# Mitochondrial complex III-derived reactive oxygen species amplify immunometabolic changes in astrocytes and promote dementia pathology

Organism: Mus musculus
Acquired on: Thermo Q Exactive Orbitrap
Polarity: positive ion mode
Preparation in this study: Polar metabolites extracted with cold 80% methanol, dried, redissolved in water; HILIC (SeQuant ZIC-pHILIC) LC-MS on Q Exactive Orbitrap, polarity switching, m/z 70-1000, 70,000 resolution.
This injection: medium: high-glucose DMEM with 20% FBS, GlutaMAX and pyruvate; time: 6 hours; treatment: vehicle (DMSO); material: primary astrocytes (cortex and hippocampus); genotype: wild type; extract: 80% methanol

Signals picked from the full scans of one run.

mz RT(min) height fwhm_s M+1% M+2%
706.064 12.34 2.9e5 8 20 -
221.076 12.34 1.7e5 13 - -
248.087 12.34 1.0e5 8 - -
389.131 12.34 9.8e4 12 - -
171.005 12.34 6.2e4 7 - -
210.133 12.34 5.8e4 50 - -
790.559 12.34 5.1e4 140 - -
160.060 12.34 4.0e4 44 - -
645.958 12.34 3.9e4 7 - -
173.021 12.36 3.7e5 6 - -
292.102 12.36 3.1e5 8 - -
274.091 12.36 3.0e5 8 - -
194.032 12.36 2.3e5 7 - -
248.052 12.36 2.2e5 17 - -
459.902 12.36 2.0e5 8 - -
349.054 12.36 1.6e5 12 - -
127.039 12.36 1.3e5 11 - -
265.025 12.36 9.7e4 34 - -
256.927 12.36 8.7e4 21 - -
277.967 12.36 6.8e4 23 - -
133.049 12.36 6.8e4 11 - -
457.925 12.36 6.3e4 7 - -
352.948 12.36 5.4e4 8 - -
271.105 12.36 5.4e4 11 - -
202.071 12.36 5.2e4 14 - -
150.079 12.36 4.8e4 25 - -
156.065 12.36 4.6e4 17 - -
149.023 12.36 4.6e4 172 - -
156.042 12.36 4.2e4 10 - -
102.066 12.36 3.8e4 112 - -
203.006 12.38 4.3e5 35 - -
244.033 12.38 2.3e5 33 - -
348.070 12.38 1.9e5 11 - -
137.046 12.38 1.1e5 60 - -
182.081 12.38 8.2e4 46 - -
247.047 12.38 7.8e4 41 - -
250.047 12.38 7.4e4 13 - -
218.929 12.38 6.3e4 17 - -
364.064 12.38 6.1e4 7 - -
137.065 12.38 6.1e4 16 - -
140.070 12.38 5.7e4 23 - -
115.039 12.38 5.7e4 12 - -
425.043 12.38 4.9e4 7 - -
619.802 12.38 3.8e4 24 - -
223.998 12.38 3.8e4 19 - -
613.158 12.40 1.4e5 7 30 -
322.992 12.40 1.2e5 14 - -
230.042 12.40 6.7e4 18 - -
266.966 12.40 6.0e4 16 - -
187.000 12.40 5.9e4 12 - -
508.002 12.40 5.2e4 12 - -
444.031 12.40 5.1e4 10 - -
338.890 12.40 5.1e4 23 - -
150.055 12.40 3.9e4 19 - -
392.914 12.42 2.2e5 13 - -
294.937 12.42 2.0e5 16 - -
300.084 12.42 1.9e5 16 - -
311.964 12.42 1.6e5 16 - -
507.917 12.42 1.5e5 16 - -
213.987 12.42 1.3e5 16 - -
341.003 12.42 1.1e5 16 - -
490.891 12.42 9.7e4 17 - -
259.956 12.42 9.5e4 22 - -
588.868 12.42 8.4e4 12 - -
703.871 12.42 8.3e4 12 - -
181.037 12.42 6.8e4 13 - -
320.934 12.42 5.9e4 19 - -
319.978 12.42 4.3e4 17 - -
334.917 12.42 4.3e4 27 - -
404.025 12.42 3.9e4 7 - -
794.701 12.42 3.5e4 17 - -
399.903 12.44 2.3e5 22 - -
653.785 12.44 2.2e5 22 - -
222.001 12.44 1.9e5 39 - -
316.906 12.44 1.8e5 22 - -
556.792 12.44 1.7e5 23 - -
531.863 12.44 1.4e5 33 - -
636.758 12.44 9.9e4 19 - -
605.894 12.44 9.9e4 16 - -
536.806 12.44 7.5e4 23 - -
801.847 12.44 5.6e4 16 - -
422.882 12.44 4.9e4 28 - -
172.169 12.44 4.0e4 317 - -
112.039 12.44 3.5e4 316 - -
353.920 12.46 3.5e5 32 - -
409.941 12.46 1.6e5 16 - -
512.860 12.46 9.0e4 33 - -
192.039 12.46 8.9e4 17 - -
637.826 12.46 8.2e4 24 - -
493.853 12.46 7.0e4 32 - -
439.841 12.46 5.7e4 38 - -
475.842 12.46 5.4e4 19 - -
284.079 12.46 3.8e4 28 - -
854.681 12.46 3.6e4 21 - -
222.957 12.46 3.5e4 17 - -
620.799 12.48 1.3e5 24 - -
395.876 12.48 1.3e5 19 - -
396.860 12.48 8.4e4 33 - -
899.823 12.48 7.6e4 13 - -
417.926 12.48 6.8e4 24 - -
337.893 12.48 6.7e4 25 - -
254.042 12.48 4.6e4 16 - -
164.143 12.48 3.5e4 312 - -
124.039 12.50 2.0e5 417 - -
155.010 12.50 1.9e5 32 - -
233.059 12.50 1.7e5 16 - -
213.015 12.50 1.5e5 21 - -
97.028 12.50 1.3e5 19 - -
100.021 12.50 1.3e5 15 - -
150.039 12.50 1.1e5 18 - -
202.107 12.50 8.0e4 23 - -
318.883 12.50 5.5e4 19 - -
196.037 12.50 5.0e4 32 - -
252.053 12.50 4.9e4 16 - -
118.083 12.50 4.9e4 28 - -
774.714 12.50 4.3e4 33 - -
573.819 12.52 2.3e5 28 12 -
634.782 12.52 1.5e5 38 - -
514.837 12.52 1.4e5 32 - -
476.826 12.52 1.4e5 27 - -
242.641 12.52 1.3e5 21 - -
193.032 12.52 1.1e5 15 - -
152.070 12.52 5.7e4 366 - -
435.891 12.52 4.9e4 23 - -
891.695 12.52 4.5e4 6 - -
172.037 12.52 4.1e4 27 - -
811.728 12.52 4.0e4 27 - -
658.740 12.54 1.5e5 29 - -
434.886 12.54 8.0e4 24 - -
435.883 12.54 4.4e4 19 - -
205.118 12.54 3.9e4 10 - -
367.335 12.54 3.6e4 32 - -
200.031 12.58 7.2e4 13 - -
205.004 12.58 6.0e4 39 - -
243.143 12.58 4.9e4 16 - -
205.154 12.58 4.2e4 19 - -
260.052 12.60 2.5e5 15 - -
454.815 12.60 7.2e4 39 - -
218.943 12.60 6.5e4 37 - -
629.840 12.60 4.1e4 33 - -
154.049 12.60 4.0e4 47 - -
190.071 12.62 2.1e5 35 - -
221.017 12.62 7.6e4 44 - -
181.014 12.62 5.6e4 49 - -
145.049 12.64 1.9e5 13 - -
220.081 12.64 7.3e4 20 - -
139.988 12.64 4.8e4 45 - -
284.052 12.64 4.4e4 16 - -
161.992 12.64 3.7e4 38 - -
140.034 12.64 3.4e4 223 - -
283.018 12.66 1.5e5 18 - -
278.063 12.66 9.1e4 18 - -
709.933 12.66 3.9e4 17 - -
263.052 12.66 3.8e4 11 - -
497.866 12.66 3.6e4 41 - -
118.082 12.68 5.6e4 51 - -
188.091 12.68 4.1e4 143 - -
540.833 12.70 1.3e5 42 - -
578.774 12.70 1.1e5 37 - -
993.906 12.70 9.3e4 37 - -
654.767 12.70 9.0e4 39 - -
127.050 12.70 4.1e4 308 - -
176.091 12.70 3.9e4 238 - -
308.109 12.70 3.6e4 15 - -
276.118 12.70 3.6e4 53 - -
306.129 12.70 3.5e4 16 - -
323.078 12.72 5.4e4 32 - -
642.781 12.72 5.2e4 29 - -
994.307 12.72 3.6e4 25 - -
306.118 12.72 3.4e4 10 - -
175.144 12.74 2.9e5 20 9 -
993.705 12.74 1.2e5 31 - -
994.106 12.74 5.6e4 41 - -
558.787 12.74 3.6e4 29 - -
324.128 12.77 3.3e5 11 17 -
261.036 12.77 1.6e5 22 - -
562.154 12.77 1.3e5 14 26 -
656.764 12.77 1.0e5 28 - -
313.111 12.77 9.3e4 11 - -
520.846 12.77 7.2e4 39 - -
120.966 12.77 5.6e4 38 - -
706.982 12.77 4.0e4 7 - -
262.139 12.79 4.9e4 14 - -
460.823 12.81 2.3e5 26 - -
416.871 12.81 1.0e5 22 - -
290.145 12.81 5.8e4 14 - -
539.837 12.81 3.5e4 38 - -
904.589 12.81 3.4e4 20 - -
993.505 12.83 1.2e5 38 - -
557.860 12.83 4.4e4 33 - -
676.751 12.83 4.1e4 17 - -
308.076 12.83 3.9e4 27 - -
256.066 12.83 3.4e4 7 - -
993.304 12.85 9.3e4 31 - -
554.816 12.85 8.6e4 45 - -
145.097 12.85 6.8e4 36 - -
128.107 12.87 5.7e4 364 - -
367.134 12.87 5.1e4 17 - -
993.104 12.87 4.7e4 39 - -
237.015 12.87 4.7e4 15 - -
240.924 12.89 1.7e5 25 - -
437.133 12.89 6.2e4 14 - -
219.005 12.89 5.6e4 12 - -
273.036 12.91 3.1e5 16 9 -
358.875 12.91 2.2e5 30 - -
379.915 12.91 1.8e5 27 15 13
183.974 12.91 1.2e5 27 - -
380.111 12.91 6.7e4 15 - -
265.056 12.91 6.2e4 21 - -
303.047 12.91 5.8e4 31 - -
477.879 12.91 5.3e4 27 - -
158.922 12.91 5.0e4 25 - -
536.821 12.91 4.8e4 22 - -
250.037 12.91 4.0e4 27 - -
410.122 12.91 3.8e4 14 - -
456.839 12.93 1.1e5 44 17 -
313.029 12.93 1.1e5 12 - -
291.047 12.93 9.8e4 15 - -
338.901 12.93 7.1e4 24 - -
498.808 12.93 5.0e4 27 - -
452.839 12.93 3.6e4 21 - -
142.948 12.95 3.6e5 25 - -
534.827 12.95 6.6e4 27 - -
556.812 12.95 3.4e4 21 - -
427.094 12.97 1.4e5 14 20 -
262.906 12.97 8.4e4 20 - -
118.082 12.97 6.4e4 46 - -
380.857 12.97 5.7e4 15 - -
207.998 12.99 2.0e5 11 - -
330.072 12.99 8.9e4 25 - -
458.848 12.99 8.7e4 17 - -
503.891 12.99 5.5e4 10 - -
562.816 12.99 4.1e4 25 - -
403.939 12.99 3.6e4 10 - -
360.883 12.99 3.5e4 11 - -
88.039 13.01 7.8e4 16 - -
292.102 13.01 7.2e4 14 - -
576.799 13.01 4.1e4 15 - -
501.915 13.01 4.0e4 7 - -
419.176 13.06 7.3e4 15 - -
220.009 13.06 4.6e4 7 - -
198.027 13.08 3.0e5 12 - -
166.107 13.08 6.5e4 369 - -
296.097 13.08 5.3e4 14 - -
206.102 13.08 3.7e4 52 - -
259.113 13.12 4.9e4 27 - -
80.657 13.12 3.5e4 9 - -
823.901 13.14 1.9e5 22 26 25
296.001 13.14 9.5e4 12 - -
258.045 13.14 6.2e4 12 - -
943.858 13.14 6.0e4 28 - -
921.878 13.14 5.9e4 16 - -
239.051 13.14 5.4e4 15 - -
747.907 13.16 2.5e5 31 31 -
845.870 13.16 1.1e5 31 34 40
663.993 13.16 9.6e4 9 - -
353.118 13.16 9.0e4 12 - -
605.979 13.16 6.8e4 15 - -
732.608 13.16 6.8e4 26 - -
155.118 13.16 4.3e4 124 - -
470.143 13.18 5.3e4 26 - -
736.574 13.18 4.2e4 27 - -
836.614 13.18 4.0e4 23 - -
808.583 13.18 3.8e4 37 - -
788.614 13.20 1.8e5 31 52 21
301.152 13.20 1.6e5 13 - -
333.057 13.20 7.9e4 22 - -
759.636 13.20 6.8e4 27 60 -
787.666 13.20 6.5e4 23 - -
333.085 13.20 4.6e4 26 - -
151.061 13.20 3.9e4 95 - -
838.629 13.20 3.7e4 20 - -
782.567 13.20 3.7e4 27 - -
785.651 13.20 3.6e4 30 - -
97.027 13.20 3.4e4 8 - -
589.991 13.22 3.2e5 15 30 19
589.008 13.22 2.1e5 15 20 -
813.682 13.22 1.9e5 30 - -
731.605 13.22 1.8e5 26 - -
810.599 13.22 1.6e5 27 52 -
366.096 13.22 1.2e5 13 - -
703.573 13.22 1.1e5 23 49 -
348.070 13.22 1.0e5 16 - -
710.077 13.22 8.1e4 11 - -
709.934 13.22 8.0e4 16 - -
351.068 13.22 5.9e4 22 - -
392.287 13.22 5.4e4 347 - -
645.957 13.22 5.3e4 12 - -
787.603 13.22 5.1e4 32 - -
326.107 13.22 5.0e4 15 - -
815.691 13.22 4.7e4 25 - -
424.040 13.22 4.4e4 15 - -
172.116 13.22 4.2e4 301 - -
811.666 13.22 4.0e4 23 - -
706.536 13.22 3.9e4 8 - -
774.598 13.22 3.6e4 23 - -
194.084 13.24 4.0e5 33 13 -
525.029 13.24 3.2e5 16 11 -
631.019 13.24 2.4e5 15 31 20
608.003 13.24 1.1e5 15 35 -
668.974 13.24 9.2e4 13 - -
164.067 13.24 7.5e4 56 - -
644.974 13.24 5.1e4 17 - -
828.088 13.24 4.3e4 5 - -
375.223 13.24 4.0e4 10 - -
828.254 13.24 3.9e4 18 - -
250.093 13.24 3.8e4 18 - -
124.024 13.26 2.1e5 280 16 -
551.953 13.26 2.1e5 18 30 15
97.028 13.26 4.6e4 11 - -
588.025 13.26 4.2e4 10 - -
139.086 13.26 4.1e4 223 - -
212.084 13.26 3.5e4 23 - -
567.061 13.28 2.2e5 16 22 -
214.090 13.28 2.1e5 26 - -
649.929 13.28 1.3e5 25 - -
224.088 13.28 9.7e4 269 - -
262.050 13.28 8.9e4 17 - -
912.003 13.28 6.8e4 12 - -
291.118 13.28 6.0e4 12 - -
690.944 13.28 5.2e4 18 - -
214.098 13.28 4.2e4 26 - -
334.124 13.28 3.8e4 15 - -
185.059 13.30 7.0e4 167 - -
749.906 13.30 4.8e4 31 - -
359.084 13.30 3.4e4 5 - -
207.078 13.32 2.2e5 274 - -
278.063 13.32 5.3e4 15 - -
255.097 13.32 4.9e4 72 - -
205.154 13.34 2.4e5 24 - -
814.686 13.34 9.9e4 27 - -
784.983 13.34 4.0e4 12 - -
119.083 13.34 3.6e4 221 - -
650.932 13.34 3.6e4 25 - -
228.232 13.34 3.4e4 310 - -
589.044 13.36 2.3e5 17 24 -
687.007 13.36 5.2e4 17 - -
665.037 13.36 4.9e4 18 - -
170.092 13.36 4.6e4 122 - -
248.076 13.38 3.6e5 26 - -
118.090 13.38 6.0e4 262 - -
611.025 13.38 4.6e4 16 - -
270.148 13.38 4.3e4 37 - -
118.082 13.38 4.3e4 18 - -
994.106 13.38 4.1e4 11 - -
426.990 13.40 6.1e4 18 - -
309.165 13.40 5.5e4 29 - -
125.107 13.40 4.8e4 300 - -
744.081 13.44 2.4e5 14 26 -
249.079 13.44 4.2e4 25 - -
316.906 13.47 3.5e4 29 - -
415.884 13.49 6.4e4 20 - -
436.865 13.51 2.1e5 22 13 11
210.100 13.51 1.2e5 38 - -
380.857 13.51 6.9e4 19 - -
416.872 13.51 5.8e4 22 - -
645.130 13.51 4.4e4 15 - -
438.841 13.51 4.1e4 15 - -
534.828 13.51 4.0e4 19 - -
357.933 13.53 4.2e5 28 15 -
456.840 13.53 6.2e4 23 - -
477.879 13.53 5.3e4 20 - -
414.883 13.55 4.2e5 23 - -
240.924 13.55 8.7e4 25 - -
458.848 13.55 8.5e4 19 - -
118.082 13.55 5.3e4 39 - -
358.875 13.57 6.0e4 17 - -
177.050 13.59 1.7e5 13 - -
176.037 13.61 2.2e5 15 - -
134.045 13.61 1.4e5 17 - -
199.032 13.61 6.9e4 13 - -
336.893 13.61 5.5e4 23 - -
283.018 13.61 5.4e4 11 - -
359.930 13.61 4.9e4 57 - -
176.139 13.64 9.6e4 38 - -
627.200 13.64 8.3e4 15 - -
295.996 13.64 7.9e4 15 - -
261.037 13.66 3.8e5 13 7 -
274.014 13.66 3.8e5 16 6 -
375.114 13.66 4.1e4 14 - -
263.087 13.68 1.5e5 13 - -
369.249 13.68 1.1e5 25 22 -
330.072 13.70 6.9e4 55 - -
404.025 13.74 1.5e5 16 - -
298.187 13.74 1.3e5 18 17 -
831.081 13.74 5.2e4 13 - -
276.118 13.74 5.1e4 16 - -
657.123 13.74 4.5e4 16 - -
307.083 13.76 3.6e5 14 - -
357.249 13.76 2.8e5 24 17 -
366.096 13.76 2.5e5 14 17 -
147.113 13.76 1.5e5 22 - -
733.103 13.76 1.1e5 13 35 32
324.085 13.76 5.4e4 11 - -
308.109 13.76 3.8e4 14 - -
323.078 13.76 3.8e4 13 - -
340.080 13.78 9.2e4 13 - -
306.075 13.78 5.9e4 16 - -
192.050 13.80 1.7e5 15 - -
179.128 13.80 7.6e4 27 - -
